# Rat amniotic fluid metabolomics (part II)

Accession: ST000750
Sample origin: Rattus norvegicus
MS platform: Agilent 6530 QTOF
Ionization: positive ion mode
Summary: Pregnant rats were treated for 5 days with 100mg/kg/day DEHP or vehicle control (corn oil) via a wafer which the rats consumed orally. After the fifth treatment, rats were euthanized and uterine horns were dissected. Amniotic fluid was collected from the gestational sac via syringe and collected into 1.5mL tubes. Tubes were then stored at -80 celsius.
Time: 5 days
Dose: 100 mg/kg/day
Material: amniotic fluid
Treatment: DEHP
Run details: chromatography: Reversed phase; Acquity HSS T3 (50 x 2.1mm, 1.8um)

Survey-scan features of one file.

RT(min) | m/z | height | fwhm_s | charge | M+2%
23.85 | 754.539 | 3.1e3 | 5 | 1 | 47
23.85 | 397.240 | 2.4e3 | 3 | - | -
23.85 | 133.968 | 1.9e3 | 4 | - | -
23.86 | 127.956 | 8.9e3 | 3 | - | -
23.86 | 127.981 | 5.8e3 | 3 | - | -
23.86 | 146.959 | 2.9e3 | 6 | - | -
23.86 | 305.017 | 2.6e3 | 11 | - | -
23.87 | 700.579 | 5.6e3 | 4 | - | -
23.87 | 453.334 | 5.0e3 | 10 | 1 | -
23.87 | 423.342 | 2.9e3 | 4 | 1 | -
23.87 | 725.554 | 1.8e3 | 5 | - | -
23.88 | 700.571 | 5.4e3 | 5 | 1 | 20
23.89 | 363.306 | 4.4e3 | 5 | - | -
23.89 | 384.747 | 5.6e3 | 4 | 1 | -
23.89 | 139.987 | 5.5e3 | 106 | - | -
23.89 | 182.971 | 5.3e3 | 26 | - | -
23.89 | 363.304 | 4.8e3 | 4 | - | -
23.89 | 730.541 | 4.3e3 | 5 | 1 | 25
23.89 | 752.527 | 2.4e3 | 5 | 1 | -
23.89 | 128.981 | 2.4e3 | 6 | - | -
23.90 | 365.319 | 5.5e3 | 4 | 1 | -
23.90 | 381.315 | 3.0e3 | 4 | - | -
23.90 | 295.195 | 3.0e3 | 9 | - | -
23.90 | 364.303 | 2.8e3 | 4 | - | -
23.91 | 881.757 | 3.6e3 | 34 | - | -
23.91 | 272.944 | 3.5e3 | 7 | - | -
23.91 | 757.543 | 1.8e3 | 15 | - | -
23.92 | 382.323 | 6.9e3 | 4 | 1 | -
23.92 | 394.763 | 2.5e3 | 4 | - | -
23.92 | 750.566 | 1.9e3 | 7 | 1 | -
23.93 | 395.240 | 2.3e3 | 2 | - | -
23.94 | 901.725 | 2.1e3 | 33 | 1 | -
23.94 | 883.767 | 2.0e3 | 34 | - | -
23.94 | 877.725 | 3.8e3 | 32 | 1 | 28
23.94 | 309.210 | 2.9e3 | 5 | - | -
23.94 | 370.358 | 2.0e3 | 3 | - | -
23.94 | 97.967 | 1.8e3 | 5 | - | -
23.95 | 711.552 | 6.1e3 | 39 | 1 | 28
23.95 | 502.216 | 3.5e3 | 21 | - | -
23.95 | 272.948 | 2.9e3 | 4 | - | -
